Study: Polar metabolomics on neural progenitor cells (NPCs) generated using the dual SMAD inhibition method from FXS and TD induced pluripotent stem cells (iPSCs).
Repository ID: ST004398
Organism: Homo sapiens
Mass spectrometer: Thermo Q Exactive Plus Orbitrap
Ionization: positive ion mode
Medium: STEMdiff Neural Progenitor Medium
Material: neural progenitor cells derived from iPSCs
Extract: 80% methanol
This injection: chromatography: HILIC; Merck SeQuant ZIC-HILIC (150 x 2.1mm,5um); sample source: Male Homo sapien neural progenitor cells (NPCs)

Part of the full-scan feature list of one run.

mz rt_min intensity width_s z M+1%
99.067 6.33 5.6e4 34 - -
183.160 6.33 5.3e4 29 - -
108.045 6.33 4.4e4 34 - -
154.123 6.33 3.9e4 11 - -
215.154 6.35 3.5e5 9 - -
129.102 6.35 2.9e5 23 - -
131.162 6.35 2.2e5 131 - -
155.154 6.35 2.1e5 10 - -
197.165 6.35 1.2e5 7 - -
147.076 6.35 1.2e5 23 - -
213.160 6.35 1.0e5 39 - -
288.203 6.35 1.0e5 20 - -
238.074 6.35 9.9e4 16 - -
200.143 6.35 9.7e4 11 - -
362.101 6.35 9.6e4 19 - -
137.107 6.35 6.6e4 7 - -
273.048 6.35 6.3e4 9 - -
112.095 6.35 6.3e4 19 - -
126.128 6.35 6.1e4 9 - -
209.069 6.35 5.9e4 29 - -
136.112 6.35 5.8e4 17 - -
187.097 6.35 5.3e4 10 - -
313.176 6.35 5.0e4 30 - -
112.112 6.35 4.7e4 21 - -
130.086 6.37 7.0e5 14 1 10
175.071 6.37 2.4e5 16 - -
126.055 6.37 1.6e5 47 - -
158.045 6.37 1.5e5 14 - -
118.092 6.37 1.1e5 11 - -
235.080 6.37 9.5e4 40 - -
190.120 6.37 9.0e4 14 - -
212.105 6.37 8.0e4 9 - -
260.053 6.37 6.5e4 19 - -
267.173 6.37 6.3e4 30 - -
229.118 6.37 5.3e4 19 - -
228.196 6.37 5.3e4 34 - -
99.075 6.37 4.0e4 11 - -
205.108 6.37 3.8e4 13 - -
122.081 6.40 4.5e5 41 - -
217.118 6.40 2.1e5 21 - -
197.053 6.40 1.4e5 13 - -
356.184 6.40 1.4e5 11 - -
298.161 6.40 1.3e5 11 - -
175.119 6.40 7.7e4 27 - -
270.145 6.40 7.0e4 9 - -
374.214 6.40 6.9e4 7 - -
427.222 6.40 5.3e4 10 - -
161.092 6.40 5.1e4 21 - -
113.060 6.40 4.4e4 11 - -
89.108 6.40 4.2e4 9 - -
162.050 6.42 5.1e5 14 - -
202.043 6.42 1.9e5 13 - -
188.054 6.42 1.8e5 13 - -
193.095 6.42 1.6e5 83 - -
238.086 6.42 1.0e5 10 - -
301.111 6.42 1.0e5 10 - -
263.135 6.42 1.0e5 11 - -
220.925 6.42 5.2e4 20 - -
222.108 6.45 1.9e5 14 - -
320.143 6.45 1.5e5 10 - -
196.064 6.45 1.1e5 11 - -
220.040 6.45 8.5e4 16 - -
364.171 6.45 6.9e4 11 - -
278.211 6.45 6.6e4 11 - -
269.211 6.45 5.5e4 7 - -
186.112 6.45 4.7e4 33 - -
122.060 6.45 4.7e4 11 - -
140.071 6.45 3.6e4 19 - -
221.075 6.47 1.9e5 16 - -
378.133 6.47 1.4e5 20 - -
261.120 6.47 9.6e4 37 - -
154.134 6.47 8.0e4 33 - -
198.974 6.47 7.3e4 7 - -
131.082 6.47 6.5e4 41 - -
135.080 6.47 5.8e4 14 - -
168.123 6.47 5.5e4 6 - -
222.149 6.47 4.9e4 14 - -
284.099 6.49 1.6e5 13 - -
178.107 6.49 1.5e5 49 - -
257.124 6.49 1.1e5 16 - -
178.035 6.49 8.8e4 44 - -
132.121 6.49 8.4e4 44 - -
101.116 6.49 7.3e4 43 - -
153.091 6.49 7.0e4 17 - -
284.294 6.49 6.5e4 37 - -
164.115 6.49 6.1e4 7 - -
197.153 6.49 5.0e4 7 - -
306.081 6.52 2.2e5 16 - -
115.087 6.52 1.8e5 46 - -
133.101 6.52 1.7e5 43 - -
534.960 6.52 1.2e5 24 - -
206.129 6.52 6.9e4 37 - -
250.201 6.54 2.4e5 16 - -
310.176 6.54 2.4e5 20 - -
403.232 6.54 1.4e5 51 - -
188.176 6.54 1.0e5 88 - -
223.119 6.54 7.7e4 44 - -
215.154 6.56 2.9e5 14 - -
99.092 6.56 2.1e5 8 - -
200.027 6.56 1.9e5 7 - -
100.051 6.56 1.9e5 117 - -
202.180 6.56 1.8e5 123 - -
203.223 6.56 1.3e5 34 - -
516.426 6.56 8.9e4 47 - -
153.077 6.56 8.6e4 49 - -
236.149 6.56 7.0e4 43 - -
194.102 6.59 2.3e5 21 - -
337.179 6.59 2.1e5 20 - -
182.091 6.59 1.5e5 27 - -
211.133 6.61 9.1e4 11 - -
279.093 6.61 8.9e4 36 - -
162.998 6.61 8.3e4 28 - -
79.042 6.61 7.6e4 23 - -
115.465 6.63 6.4e5 14 - -
116.680 6.63 6.4e5 13 - -
297.079 6.63 3.7e5 10 - -
125.082 6.63 3.0e5 130 - -
194.085 6.63 3.0e5 88 - -
390.148 6.63 2.7e5 11 - -
170.096 6.63 2.1e5 124 - -
294.129 6.63 1.9e5 13 - -
310.107 6.63 1.4e5 9 - -
97.040 6.63 1.2e5 53 - -
198.124 6.63 9.6e4 51 - -
96.045 6.63 9.4e4 60 - -
368.166 6.66 7.3e5 10 1 25
116.682 6.66 6.0e5 14 - -
138.053 6.66 5.7e5 11 - -
98.060 6.66 3.9e5 14 - -
154.097 6.66 1.5e5 63 - -
319.113 6.66 1.5e5 20 - -
206.067 6.66 8.9e4 33 - -
195.088 6.68 2.7e5 60 - -
220.093 6.68 2.4e5 16 - -
116.375 6.68 2.0e5 14 - -
231.134 6.68 1.6e5 14 - -
236.072 6.68 7.9e4 10 - -
116.081 6.71 7.1e5 13 - -
115.467 6.71 3.3e5 9 - -
119.078 6.71 1.9e5 13 - -
71.063 6.71 1.6e5 14 - -
108.056 6.71 1.4e5 50 - -
167.093 6.71 1.1e5 43 - -
327.158 6.73 4.9e5 17 - -
116.112 6.73 4.0e5 10 - -
84.081 6.73 2.3e5 94 - -
80.050 6.73 2.1e5 28 - -
434.176 6.73 2.1e5 11 - -
179.093 6.73 1.2e5 17 - -
72.045 6.73 1.2e5 21 - -
142.948 6.73 1.2e5 26 - -
363.090 6.75 1.9e5 9 - -
403.232 6.75 1.5e5 54 - -
157.170 6.75 1.4e5 17 - -
261.120 6.75 1.1e5 9 - -
298.347 6.75 9.8e4 44 - -
223.107 6.75 8.0e4 10 - -
250.051 6.78 7.3e5 41 - -
241.154 6.78 2.5e5 18 - -
211.105 6.78 1.7e5 13 - -
458.169 6.78 1.5e5 17 - -
286.103 6.78 1.3e5 13 - -
235.080 6.78 1.2e5 39 - -
242.019 6.78 1.0e5 17 - -
90.092 6.80 6.5e5 23 - -
91.055 6.80 5.6e5 16 - -
95.050 6.80 3.4e5 16 - -
163.075 6.80 1.4e5 67 - -
99.092 6.80 1.0e5 53 - -
304.300 6.80 9.5e4 40 - -
76.076 6.80 9.0e4 49 - -
428.275 6.80 8.9e4 37 - -
156.102 6.80 7.5e4 37 - -
101.035 6.80 7.5e4 59 - -
383.217 6.80 7.4e4 23 - -
234.982 6.80 7.2e4 34 - -
118.065 6.82 2.5e5 18 - -
139.018 6.82 2.4e5 83 - -
203.223 6.82 1.2e5 40 - -
288.203 6.82 1.2e5 19 - -
332.331 6.82 1.0e5 34 - -
160.097 6.82 1.0e5 24 - -
183.078 6.82 9.8e4 13 - -
137.060 6.82 9.7e4 7 - -
202.108 6.82 8.0e4 17 - -
135.067 6.82 6.4e4 39 - -
73.085 6.82 6.3e4 56 - -
206.102 6.85 1.9e5 21 - -
248.027 6.85 1.6e5 14 - -
170.092 6.85 1.4e5 19 - -
227.048 6.85 1.2e5 11 - -
182.092 6.85 1.1e5 16 - -
162.998 6.85 8.2e4 30 - -
158.165 6.85 7.2e4 33 - -
152.071 6.85 6.3e4 54 - -
437.132 6.85 5.2e4 7 - -
75.056 6.87 1.3e5 117 - -
153.139 6.87 1.2e5 11 - -
219.134 6.87 8.7e4 13 - -
279.093 6.87 7.8e4 50 - -
